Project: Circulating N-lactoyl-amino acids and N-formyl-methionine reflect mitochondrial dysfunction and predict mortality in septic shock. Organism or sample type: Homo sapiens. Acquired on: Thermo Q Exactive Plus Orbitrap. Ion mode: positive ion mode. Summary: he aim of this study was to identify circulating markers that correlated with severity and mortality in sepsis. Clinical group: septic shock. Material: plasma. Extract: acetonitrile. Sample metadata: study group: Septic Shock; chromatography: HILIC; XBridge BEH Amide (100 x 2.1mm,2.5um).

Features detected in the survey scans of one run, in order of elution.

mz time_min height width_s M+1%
837.386 2.61 6.4e4 14 -
799.430 2.63 9.7e5 16 48
618.199 2.63 9.0e5 15 36
488.277 2.63 4.9e5 32 -
374.094 2.63 3.1e5 26 -
188.014 2.63 2.8e5 11 -
134.081 2.63 1.7e5 13 -
90.037 2.63 1.5e5 12 -
221.064 2.63 1.1e5 13 -
615.315 2.63 8.7e4 14 -
208.111 2.63 7.8e4 12 -
665.419 2.63 6.7e4 15 -
199.083 2.65 5.0e5 13 10
132.048 2.65 1.3e5 12 -
113.071 2.65 9.6e4 12 -
921.617 2.65 9.2e4 31 -
464.299 2.65 8.1e4 31 87
152.054 2.65 8.1e4 12 -
108.048 2.65 7.5e4 11 -
211.119 2.67 4.0e5 12 -
86.096 2.67 2.0e5 20 -
180.088 2.67 1.1e5 13 -
449.624 2.67 8.4e4 16 -
128.082 2.69 3.2e5 4 -
171.088 2.69 9.6e4 12 -
478.975 2.70 1.2e5 18 55
378.173 2.70 8.2e4 11 -
640.181 2.70 7.2e4 16 44
167.093 2.72 1.4e6 13 9
74.096 2.72 4.9e5 14 -
85.028 2.72 2.0e5 13 -
267.078 2.72 1.8e5 12 -
508.326 2.72 1.4e5 20 86
489.281 2.72 1.3e5 32 -
334.147 2.72 8.5e4 11 -
687.432 2.72 7.7e4 11 51
116.071 2.74 6.3e5 14 6
300.217 2.74 6.0e5 22 21
533.325 2.74 4.8e5 33 28
154.086 2.74 4.7e5 15 11
247.125 2.74 1.3e5 8 -
136.076 2.74 1.3e5 14 -
245.096 2.74 9.8e4 7 -
709.445 2.74 9.4e4 9 -
382.258 2.74 6.7e4 34 -
517.302 2.74 6.7e4 31 -
358.258 2.76 7.7e5 26 20
168.063 2.76 2.0e5 9 -
199.108 2.76 1.4e5 13 -
158.081 2.76 1.4e5 12 -
498.288 2.76 8.9e4 31 -
291.249 2.76 8.4e4 13 -
303.171 2.76 7.8e4 34 -
235.119 2.78 5.2e5 13 12
142.061 2.78 5.2e5 12 -
493.650 2.78 1.3e5 12 86
523.335 2.78 1.2e5 26 -
84.081 2.78 6.6e4 13 -
271.165 2.80 5.9e5 30 15
204.134 2.80 4.1e5 12 -
102.055 2.80 2.6e5 9 -
212.103 2.80 1.5e5 12 -
290.121 2.80 7.1e4 11 -
731.457 2.80 6.8e4 14 70
85.028 2.82 1.8e5 13 -
740.385 2.82 1.7e5 17 40
307.045 2.82 1.3e5 21 -
434.317 2.82 1.2e5 33 -
288.200 2.82 9.1e4 18 -
554.312 2.82 6.7e4 33 -
537.172 2.84 4.8e5 18 30
137.046 2.84 2.7e5 13 -
553.146 2.84 1.7e5 15 24
167.074 2.84 1.4e5 9 -
524.074 2.84 7.1e4 31 -
559.153 2.84 7.1e4 14 -
128.082 2.86 8.6e5 7 12
291.071 2.86 3.7e5 21 -
696.421 2.86 3.4e5 24 40
248.168 2.86 2.0e5 22 -
207.105 2.86 1.4e5 23 -
198.062 2.86 1.2e5 13 -
183.074 2.86 9.3e4 9 -
115.054 2.86 8.7e4 30 -
474.309 2.86 8.6e4 18 -
262.143 2.86 8.3e4 13 -
288.204 2.86 7.7e4 16 -
135.997 2.86 6.3e4 19 -
132.987 2.88 1.4e5 19 -
538.011 2.88 1.1e5 21 -
309.121 2.88 9.6e4 20 -
538.280 2.88 7.7e4 19 -
301.080 2.88 6.5e4 24 -
246.975 2.88 6.4e4 19 -
140.082 2.90 1.2e6 14 6
360.274 2.90 5.1e5 27 26
585.271 2.90 4.9e5 15 42
105.066 2.90 2.1e5 9 -
245.092 2.90 1.7e5 15 -
430.265 2.90 1.5e5 17 45
